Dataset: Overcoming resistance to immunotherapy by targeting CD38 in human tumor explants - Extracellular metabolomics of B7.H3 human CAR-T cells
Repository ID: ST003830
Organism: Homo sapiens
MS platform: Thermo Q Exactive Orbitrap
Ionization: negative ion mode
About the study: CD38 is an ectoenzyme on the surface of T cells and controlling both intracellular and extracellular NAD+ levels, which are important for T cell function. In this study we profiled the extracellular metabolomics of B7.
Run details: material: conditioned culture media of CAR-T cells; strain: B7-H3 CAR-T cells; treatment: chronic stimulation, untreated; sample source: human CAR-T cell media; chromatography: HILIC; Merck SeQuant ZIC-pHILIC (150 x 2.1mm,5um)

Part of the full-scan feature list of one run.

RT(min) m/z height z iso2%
0.88 157.052 3.1e5 - -
0.88 125.035 3.0e5 - -
0.88 118.041 2.9e5 - -
0.88 108.020 2.9e5 - -
0.88 159.067 2.8e5 - -
0.88 124.051 2.7e5 - -
0.88 189.078 2.7e5 - -
0.88 137.035 2.7e5 - -
0.90 232.924 6.4e5 - -
0.98 273.882 3.4e5 - -
1.04 196.903 3.0e5 - -
1.22 166.054 1.7e6 - -
1.24 143.915 2.5e5 - -
1.34 137.940 7.4e5 - -
1.42 135.945 1.8e6 - -
1.58 116.928 2.8e6 - -
1.58 286.134 3.3e5 2 -
1.58 587.384 3.2e5 - -
1.60 287.142 2.0e6 2 -
1.60 697.293 7.6e5 1 12
1.60 163.062 3.6e5 - -
1.62 655.422 6.6e5 1 -
1.62 915.601 4.8e5 1 21
1.64 280.134 1.6e6 2 -
1.64 499.148 5.9e5 1 -
1.64 467.304 4.1e5 - -
1.66 274.124 2.4e6 2 -
1.66 266.118 1.2e6 2 -
1.66 465.288 1.2e6 1 -
1.66 421.226 9.7e5 1 -
1.66 232.924 7.2e5 - -
1.66 258.121 4.3e5 2 -
1.66 485.281 4.2e5 - -
1.66 569.243 4.0e5 1 -
1.66 489.277 3.8e5 - -
1.66 479.304 2.5e5 - -
1.68 116.928 2.8e6 - -
1.68 272.118 2.8e6 2 -
1.68 547.260 5.6e5 1 -
1.68 239.148 4.7e5 2 -
1.68 388.155 4.5e5 - -
1.68 222.093 4.3e5 - -
1.68 425.109 2.8e5 - -
1.68 281.626 2.7e5 - -
1.68 311.192 2.6e5 - -
1.68 409.166 2.5e5 - -
1.68 870.588 2.5e5 1 -
1.70 485.133 1.0e6 1 -
1.70 225.132 7.1e5 - -
1.70 183.011 6.6e5 - -
1.70 435.957 5.2e5 - -
1.70 329.248 5.1e5 1 -
1.70 411.093 4.6e5 1 -
1.70 671.143 4.0e5 1 -
1.70 351.160 3.9e5 - -
1.70 623.345 2.5e5 - -
1.72 327.232 1.7e6 1 -
1.72 374.244 1.3e6 - -
1.72 323.168 9.5e5 1 43
1.72 471.117 6.5e5 1 -
1.72 451.272 5.7e5 1 -
1.72 395.150 4.7e5 - -
1.72 313.077 4.3e5 - -
1.72 397.078 4.0e5 - -
1.72 221.085 4.0e5 - -
1.72 280.116 3.8e5 - -
1.72 279.163 2.6e5 - -
1.74 265.147 2.3e6 1 8
1.74 134.894 5.4e5 - -
1.74 341.179 3.7e5 - -
1.74 309.173 3.7e5 - -
1.74 258.103 3.5e5 - -
1.74 255.221 3.1e5 - -
1.74 269.248 2.8e5 - -
1.74 686.423 2.5e5 1 -
1.75 309.152 1.7e6 - -
1.75 283.137 1.5e6 1 -
1.75 279.123 1.3e6 1 87
1.75 257.239 7.4e5 - -
1.75 148.051 7.3e5 - -
1.75 122.036 6.8e5 - -
1.75 136.051 5.2e5 - -
1.75 303.232 5.1e5 1 -
1.75 229.082 4.0e5 - -
1.75 305.248 3.7e5 - -
1.75 311.132 2.9e5 - -
1.75 119.025 2.8e5 - -
1.75 225.634 2.5e5 - -
1.77 279.232 8.1e5 - -
1.77 319.227 8.1e5 1 -
1.77 343.227 7.9e5 1 -
1.77 283.110 7.7e5 - -
1.77 379.215 6.6e5 1 -
1.77 325.147 4.5e5 - -
1.77 345.243 4.3e5 - -
1.77 311.183 3.9e5 - -
1.77 385.178 3.9e5 - -
1.77 280.951 3.7e5 - -
1.77 269.121 3.6e5 - -
1.77 375.248 3.0e5 - -
1.77 267.107 2.9e5 - -
1.77 447.134 2.8e5 - -
1.77 260.108 2.6e5 - -
1.77 196.112 2.5e5 - -
1.79 293.644 1.4e6 2 -
1.79 295.137 1.2e6 1 51
1.79 327.163 5.6e5 - -
1.79 251.201 4.2e5 - -
1.79 297.166 4.0e5 - -
1.79 399.220 2.8e5 - -
1.79 370.128 2.6e5 - -
1.79 343.285 2.6e5 - -
1.79 337.145 2.6e5 - -
1.79 307.137 2.5e5 - -
1.79 269.085 2.4e5 - -
1.81 172.957 2.7e6 - -
1.81 413.197 2.0e6 1 -
1.81 106.041 2.0e6 - -
1.81 277.144 1.9e6 1 -
1.81 407.164 1.9e6 1 -
1.81 227.201 1.6e6 1 -
1.81 337.053 1.6e6 1 -
1.81 232.924 1.5e6 - -
1.81 239.059 1.5e6 - -
1.81 269.211 1.5e6 1 -
1.81 297.243 1.3e6 1 -
1.81 253.217 1.3e6 1 -
1.81 132.056 1.3e6 - -
1.81 154.947 1.1e6 - -
1.81 225.185 1.1e6 1 -
1.81 359.222 9.5e5 1 -
1.81 335.222 8.3e5 - -
1.81 145.052 7.7e5 - -
1.81 189.104 7.3e5 - -
1.81 171.067 7.3e5 - -
1.81 121.052 6.8e5 - -
1.81 131.036 6.7e5 - -
1.81 236.104 6.5e5 - -
1.81 163.062 6.4e5 - -
1.81 257.175 6.4e5 - -
1.81 248.079 6.2e5 2 -
1.81 157.052 6.1e5 - -
1.81 317.211 5.2e5 - -
1.81 118.041 5.0e5 - -
1.81 133.052 4.9e5 - -
1.81 134.036 4.9e5 - -
1.81 361.238 4.8e5 1 -
1.81 175.062 4.6e5 - -
1.81 130.041 4.4e5 - -
1.81 337.238 4.4e5 - -
1.81 299.258 4.3e5 - -
1.81 313.148 4.3e5 - -
1.81 295.227 4.3e5 - -
1.81 329.671 4.2e5 - -
1.81 194.939 4.2e5 - -
1.81 239.129 4.1e5 - -
1.81 230.090 3.9e5 - -
1.81 216.074 3.3e5 - -
1.81 482.174 3.3e5 - -
1.81 249.185 3.2e5 - -
1.81 186.078 3.2e5 - -
1.81 120.056 3.2e5 - -
1.81 321.243 3.1e5 - -
1.81 632.361 3.0e5 - -
1.81 255.069 2.9e5 - -
1.81 121.040 2.8e5 - -
1.81 123.056 2.8e5 - -
1.81 293.212 2.8e5 - -
1.81 241.217 2.5e5 - -
1.83 216.123 1.3e6 1 -
1.83 271.227 1.2e6 1 -
1.83 231.069 8.4e5 1 -
1.83 280.621 7.7e5 - -
1.83 482.294 7.6e5 - -
1.83 223.028 7.5e5 - -
1.83 221.154 4.4e5 - -
1.83 223.170 3.1e5 - -
1.83 188.096 2.6e5 - -
1.85 229.053 2.7e6 1 -
1.85 351.127 7.2e5 - -
1.85 285.043 5.5e5 - -
1.85 313.238 4.2e5 - -
1.85 333.206 4.0e5 - -
1.85 377.199 3.8e5 - -
1.85 371.015 3.7e5 - -
1.85 274.047 3.4e5 - -
1.85 205.159 3.3e5 - -
1.85 241.180 3.0e5 - -
1.85 213.185 2.7e5 - -
1.87 199.170 2.6e6 1 -
1.87 197.154 7.9e5 - -
1.87 329.169 7.9e5 - -
1.87 353.049 4.2e5 - -
1.87 375.217 3.6e5 - -
1.89 185.154 2.0e6 - -
1.89 257.048 1.8e6 - -
1.89 315.253 4.8e5 - -
1.89 222.040 4.2e5 - -
1.89 241.053 3.4e5 - -
1.89 245.048 2.8e5 - -
1.91 365.117 2.4e6 1 -
1.91 272.124 1.4e6 - -
1.91 377.233 9.7e5 1 -
1.91 353.233 9.0e5 - -
1.91 501.215 8.2e5 - -
1.91 263.004 5.1e5 - -
1.91 283.074 4.8e5 - -
1.91 401.087 3.5e5 - -
1.91 355.249 3.3e5 - -
1.93 181.054 1.8e6 - -
1.93 290.996 1.2e6 - -
1.93 255.630 6.0e5 - -
1.93 169.123 5.7e5 - -
1.93 261.149 3.8e5 - -
1.95 213.022 2.8e6 - -
1.95 231.033 2.4e6 - -
1.95 329.233 1.3e6 - -
1.95 385.074 1.3e6 - -
1.95 351.184 1.0e6 - -
1.95 396.086 7.8e5 - -
1.95 96.977 7.8e5 - -
1.95 185.118 5.7e5 - -
1.97 645.268 2.3e6 1 -
1.97 631.252 1.7e6 - -
1.97 166.040 1.1e6 - -
1.97 273.132 9.4e5 - -
1.97 149.009 7.6e5 - -
1.97 99.986 7.5e5 - -
1.97 393.228 5.1e5 - -
1.98 483.168 2.4e6 1 -
1.98 74.005 1.9e6 - -
1.98 149.043 1.8e6 - -
1.98 155.107 1.3e6 - -
1.98 167.037 1.1e6 - -
1.98 429.079 9.1e5 - -
1.98 227.038 8.8e5 - -
1.98 71.991 6.9e5 - -
2.00 83.274 2.2e6 - -
2.00 172.142 1.7e6 - -
2.00 418.076 1.4e6 - -
2.00 74.245 1.1e6 - -
2.00 659.284 9.9e5 - -
2.00 705.147 8.4e5 - -
2.00 72.998 6.0e5 - -
2.00 76.002 5.9e5 - -
2.00 91.740 5.1e5 - -
2.00 72.277 4.8e5 - -
2.02 74.246 1.7e6 - -
2.02 174.038 1.7e6 - -
2.02 158.028 1.3e6 - -
2.02 356.076 1.1e6 - -
2.02 177.092 9.8e5 - -
2.02 369.068 9.6e5 - -
2.02 389.025 7.3e5 - -
2.02 551.061 5.2e5 - -
2.04 192.063 1.7e6 - -
2.04 433.047 9.9e5 - -
2.06 199.006 2.7e6 - -
2.06 544.177 7.8e5 - -
2.06 663.192 7.1e5 - -
2.06 305.150 6.7e5 - -
2.08 190.033 2.5e6 - -
2.08 172.957 2.4e6 - -
2.08 287.085 1.7e6 - -
2.08 228.126 1.7e6 - -
2.08 128.017 1.3e6 - -
2.08 172.007 8.9e5 - -
2.08 208.043 8.3e5 - -
2.08 373.084 7.4e5 - -
2.08 261.106 5.6e5 - -
2.08 449.325 4.3e5 - -
2.10 197.081 2.6e6 - -
2.10 277.017 2.2e6 1 -
2.10 242.175 1.4e6 - -
2.10 143.071 8.9e5 - -
2.10 395.066 6.3e5 - -
2.12 185.097 2.3e6 - -
2.12 323.106 1.4e6 - -
2.12 495.125 1.1e6 - -
2.12 521.104 1.0e6 - -
2.12 177.030 1.0e6 - -
2.12 615.232 6.7e5 - -
2.12 319.227 6.1e5 - -
2.12 170.073 5.6e5 - -
2.14 514.283 2.5e6 1 -
2.14 107.050 2.4e6 1 -
2.14 347.243 1.5e6 - -
2.14 165.103 9.2e5 - -
2.14 142.099 6.4e5 - -
2.14 180.030 5.5e5 - -
2.14 168.103 3.3e5 - -
2.14 209.129 3.3e5 - -
2.14 333.206 2.8e5 - -
2.14 269.139 2.7e5 - -
2.16 149.072 1.1e6 - -
2.16 141.092 1.0e6 - -
2.16 173.118 7.2e5 - -
2.16 263.627 6.9e5 - -
2.16 188.006 6.4e5 - -
2.16 317.211 4.9e5 - -
2.16 264.984 3.6e5 - -
2.16 512.268 3.5e5 - -
2.16 185.118 3.4e5 - -
2.18 349.086 1.9e6 - -
2.18 171.102 1.7e6 - -
2.18 195.113 1.4e6 - -
2.18 506.159 1.3e6 1 -
2.18 319.075 1.1e6 - -
2.18 159.102 7.3e5 - -
2.18 127.076 7.3e5 - -
2.18 242.012 6.2e5 - -
2.18 196.097 6.1e5 - -
2.18 301.120 5.7e5 - -
2.18 245.104 5.4e5 - -
2.18 155.086 5.2e5 - -
2.18 461.141 4.9e5 - -
2.18 229.098 4.2e5 - -
2.18 221.154 4.1e5 - -
2.18 285.206 3.8e5 - -
2.18 480.143 3.0e5 - -
2.18 232.624 2.7e5 - -
2.19 147.056 2.5e6 1 -
2.19 248.092 2.4e6 1 -
2.19 538.131 2.2e6 1 -
2.19 464.301 2.2e6 1 -
2.19 297.134 1.8e6 1 -
2.19 174.056 1.7e6 - -
2.19 178.087 1.5e6 - -
2.19 245.129 1.5e6 - -
2.19 684.219 1.1e6 - -
2.19 231.589 8.5e5 - -
2.19 487.121 8.4e5 - -
2.19 464.185 7.8e5 - -
2.19 247.108 7.3e5 - -
2.19 157.087 7.0e5 - -
2.19 203.558 6.7e5 - -
2.19 279.080 6.2e5 - -
2.19 381.210 6.0e5 - -
2.19 236.038 5.9e5 - -
2.19 255.630 5.8e5 - -
2.19 386.208 5.8e5 - -
2.19 273.170 5.7e5 - -
2.19 145.087 5.7e5 - -
2.19 154.087 5.2e5 - -
2.19 391.124 4.9e5 - -
2.19 186.092 4.9e5 - -
2.19 233.038 4.4e5 - -
2.19 190.051 4.4e5 - -
2.19 183.102 4.4e5 - -
2.19 163.076 4.3e5 - -
2.19 154.022 4.1e5 - -
2.19 285.125 3.8e5 - -
2.19 137.072 3.5e5 - -
2.19 178.050 3.4e5 - -
2.19 274.082 3.4e5 - -
2.19 187.133 3.4e5 - -
2.19 134.036 3.3e5 - -
2.19 215.082 3.3e5 - -
2.19 237.088 2.7e5 - -
2.19 190.144 2.5e5 - -
2.19 313.119 2.4e5 - -
2.21 372.099 1.2e6 - -
2.21 236.092 1.2e6 - -
2.21 213.124 1.2e6 - -
2.21 152.108 1.2e6 - -
2.21 473.203 1.1e6 - -
2.21 149.060 8.0e5 - -
2.21 215.092 6.8e5 - -
2.21 588.176 6.6e5 - -
2.21 408.123 5.0e5 - -
2.21 477.118 4.7e5 - -
2.21 320.088 4.5e5 - -
2.21 170.118 4.2e5 - -
2.21 163.062 3.7e5 - -
2.21 151.984 3.7e5 - -
2.21 175.024 3.6e5 - -
2.21 276.098 3.6e5 - -
2.21 462.286 3.5e5 - -
2.21 511.102 3.5e5 - -
2.21 548.146 3.4e5 - -
2.21 185.027 3.4e5 - -
2.21 230.639 3.3e5 - -
2.21 571.150 3.3e5 - -
2.21 257.175 3.2e5 - -
2.21 339.156 3.1e5 - -
2.21 267.098 3.0e5 - -
2.21 474.076 2.5e5 - -
2.23 202.108 1.9e6 - -
2.23 132.056 6.2e5 - -
2.23 207.012 5.3e5 - -
2.23 145.052 4.9e5 - -
2.23 162.960 4.6e5 - -
2.23 120.056 2.8e5 - -
2.27 122.967 3.3e5 - -
2.27 129.059 2.9e5 - -
2.29 407.076 6.2e5 - -
2.31 226.017 1.5e6 - -
2.31 391.081 9.1e5 - -
2.31 129.060 3.8e5 - -
2.33 336.976 1.2e6 1 -
